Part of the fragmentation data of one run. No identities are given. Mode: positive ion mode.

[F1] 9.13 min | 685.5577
685.5626 (100), 468.4137 (16), 440.3826 (9), 467.4082 (8), 439.3764 (5), 317.2103 (3), 369.3506 (3), 496.4415 (1), 617.1783 (1), 299.2032 (1)

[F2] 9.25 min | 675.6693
640.6312 (100), 360.3531 (36), 675.6682 (18)

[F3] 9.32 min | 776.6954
640.6324 (100), 675.6660 (32), 759.7252 (14), 88.1115 (9), 716.5772 (6), 119.0253 (6), 680.6187 (5), 360.3471 (4)

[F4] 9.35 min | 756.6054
756.6086 (100), 696.5911 (29), 337.2419 (10), 397.2968 (2), 636.5361 (1)

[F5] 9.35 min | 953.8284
640.6305 (100), 675.6637 (35), 279.1582 (31), 205.0860 (7), 149.0222 (4)

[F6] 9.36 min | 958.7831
680.6223 (100), 958.7784 (44), 301.1401 (26)

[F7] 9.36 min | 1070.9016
1070.9005 (100), 680.6218 (73), 413.2659 (65)

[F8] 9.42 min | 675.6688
640.6304 (100), 360.3524 (15), 675.6687 (13)

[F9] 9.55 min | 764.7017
579.5377 (100), 102.1275 (35), 617.1797 (22), 493.4289 (12), 616.1714 (6), 623.5072 (5), 88.1120 (4), 413.2780 (4)

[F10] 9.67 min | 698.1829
638.1605 (100), 698.1856 (63), 594.1706 (13), 521.1430 (12), 656.1807 (11), 663.6252 (4)

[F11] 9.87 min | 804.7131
413.2646 (100), 414.2698 (99), 804.7185 (92), 744.4593 (14), 575.4996 (11), 533.4618 (8), 745.4944 (8), 522.5234 (8), 547.4759 (7), 603.5427 (7), 786.7563 (7), 505.4308 (5), 575.5228 (5), 301.1412 (4), 621.4756 (4), 561.4776 (4)

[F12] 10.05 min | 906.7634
906.7618 (100), 888.8192 (22), 561.4866 (20), 584.5772 (3), 647.5040 (3), 889.7406 (3), 900.7219 (2), 609.4850 (2), 633.4840 (1), 649.5175 (1), 585.4858 (1), 889.7050 (1), 264.2658 (1), 262.2516 (1), 311.2415 (1)

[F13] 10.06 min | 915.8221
604.5347 (100), 603.5338 (41), 88.1114 (31), 898.7521 (25), 615.4917 (8), 639.4898 (7), 602.5107 (6), 616.4937 (5), 576.5109 (5), 89.1146 (5)

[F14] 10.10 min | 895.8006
550.4930 (100), 549.4896 (74), 878.7362 (37), 622.4944 (36), 624.5103 (30), 576.5095 (16), 621.4909 (15), 623.5057 (13), 311.2384 (11), 575.5048 (9), 650.5242 (8), 596.4777 (8), 574.4933 (7), 312.2423 (7), 892.9021 (5), 573.4899 (4), 293.2259 (4), 313.2743 (4)

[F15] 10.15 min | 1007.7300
925.7291 (100), 1007.7319 (47)

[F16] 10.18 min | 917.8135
88.1127 (100), 89.1160 (10), 602.5270 (7), 575.5062 (7), 900.7795 (7), 851.7061 (6), 576.5104 (6), 601.5219 (4)

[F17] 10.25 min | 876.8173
577.5084 (100), 578.5134 (90), 576.5009 (79), 859.7615 (66), 603.5258 (63), 579.5168 (62), 604.5307 (59), 602.5164 (51), 605.5319 (45), 575.4985 (45), 601.5106 (25), 574.4955 (16), 600.5103 (7), 841.7299 (5)

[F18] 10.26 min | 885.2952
885.2947 (100), 580.8300 (32), 612.8888 (21), 581.8364 (20), 613.8922 (10), 579.8248 (3), 866.8459 (3), 867.8303 (2), 576.5051 (2), 575.5021 (2), 868.7441 (2), 582.8387 (2), 563.5052 (1), 611.8854 (1)

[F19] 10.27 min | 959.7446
877.7290 (100), 959.7327 (50)

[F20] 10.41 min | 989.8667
929.7166 (100), 904.7486 (25), 931.7720 (20), 59.0613 (14)

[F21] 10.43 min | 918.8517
613.8944 (100), 614.8985 (78), 918.8490 (71), 88.1124 (22), 612.8878 (8), 615.8979 (5)

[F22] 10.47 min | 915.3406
915.3381 (100), 611.8815 (73), 610.8749 (71), 612.8879 (58), 613.8942 (31), 609.8699 (14), 614.8964 (5), 912.4115 (3)

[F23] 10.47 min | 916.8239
612.8866 (100), 613.8926 (74), 611.8807 (55), 614.8978 (15), 916.8266 (15), 610.8763 (6)

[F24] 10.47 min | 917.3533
917.3490 (100), 612.8864 (91), 613.8925 (68), 611.8821 (29), 614.8988 (22), 914.4214 (5)

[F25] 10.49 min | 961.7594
879.7453 (100), 961.7457 (24), 613.8959 (7), 943.8818 (5)

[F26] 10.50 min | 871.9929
369.3513 (100), 577.5435 (46), 575.5225 (46), 573.4858 (46), 601.5316 (37), 575.4855 (31), 599.5261 (29), 599.4996 (26), 854.7325 (25), 854.7611 (25), 784.6216 (24), 550.5174 (20), 601.5051 (16), 573.4633 (15), 572.5013 (15), 784.5889 (12), 597.4969 (10), 855.7468 (6), 576.5441 (5), 574.4550 (5), 574.5091 (5), 549.4764 (5)

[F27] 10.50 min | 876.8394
577.5122 (100), 603.5272 (88), 576.5077 (82), 602.5235 (75), 579.5257 (69), 578.5229 (67), 575.5048 (31), 859.7711 (31), 605.5421 (23), 601.5195 (23), 604.5399 (17), 873.9883 (6), 841.7517 (5)

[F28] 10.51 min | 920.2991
615.8995 (100), 614.8967 (91), 613.8941 (43), 616.9028 (7)

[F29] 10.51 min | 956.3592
956.3665 (100), 953.7291 (7), 673.5302 (6)

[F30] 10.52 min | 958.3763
958.3793 (100), 59.0619 (5), 102.1283 (3), 956.7961 (1), 610.8766 (1), 611.8894 (1), 675.5308 (1)

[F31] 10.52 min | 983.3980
983.4041 (100), 88.1113 (12), 980.6978 (1), 924.3173 (1), 701.5560 (1)

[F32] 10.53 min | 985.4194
985.4183 (100), 88.1120 (12), 102.1273 (5), 982.2656 (1), 103.1317 (1)

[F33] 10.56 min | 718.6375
718.6324 (100), 371.3583 (80), 370.3546 (56), 372.3624 (54), 373.3662 (15), 369.3531 (14), 701.6120 (3)

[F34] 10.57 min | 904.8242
904.8193 (100), 604.5284 (7), 605.5367 (6), 603.5279 (5), 887.7952 (5), 579.5266 (4), 630.5515 (3), 580.5286 (3), 631.5508 (3), 606.5504 (3), 578.5232 (2), 607.5487 (2), 629.5424 (2), 581.5322 (2), 602.5192 (2), 577.5184 (1), 628.5356 (1)

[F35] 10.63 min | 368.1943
88.1112 (100), 89.1145 (50), 323.3059 (7), 90.1183 (4)

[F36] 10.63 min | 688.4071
369.3544 (100), 671.5731 (12), 392.2902 (6), 259.2452 (5), 671.6038 (5)

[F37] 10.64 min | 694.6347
579.5389 (100), 371.3600 (52), 694.6313 (41), 372.3637 (38), 370.3540 (37), 373.3673 (12), 369.3536 (9)

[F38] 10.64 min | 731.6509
731.6458 (100), 385.3770 (19), 384.3730 (18), 59.0626 (17), 386.3867 (6), 385.4037 (4), 383.3749 (3), 386.3665 (3), 184.0720 (2), 363.1801 (1), 409.3979 (1), 163.1495 (1), 410.3738 (1), 410.3909 (1)

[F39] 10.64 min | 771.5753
343.1967 (100), 369.3535 (35), 403.2206 (5)

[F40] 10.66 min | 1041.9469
1041.9397 (100), 369.3515 (28), 673.6017 (8), 883.7846 (2), 671.5756 (1)

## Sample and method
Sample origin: Mus musculus
Sample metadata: strain: C57BL/6; material: plasma; time: 16 weeks of age; treatment: control diet
Project: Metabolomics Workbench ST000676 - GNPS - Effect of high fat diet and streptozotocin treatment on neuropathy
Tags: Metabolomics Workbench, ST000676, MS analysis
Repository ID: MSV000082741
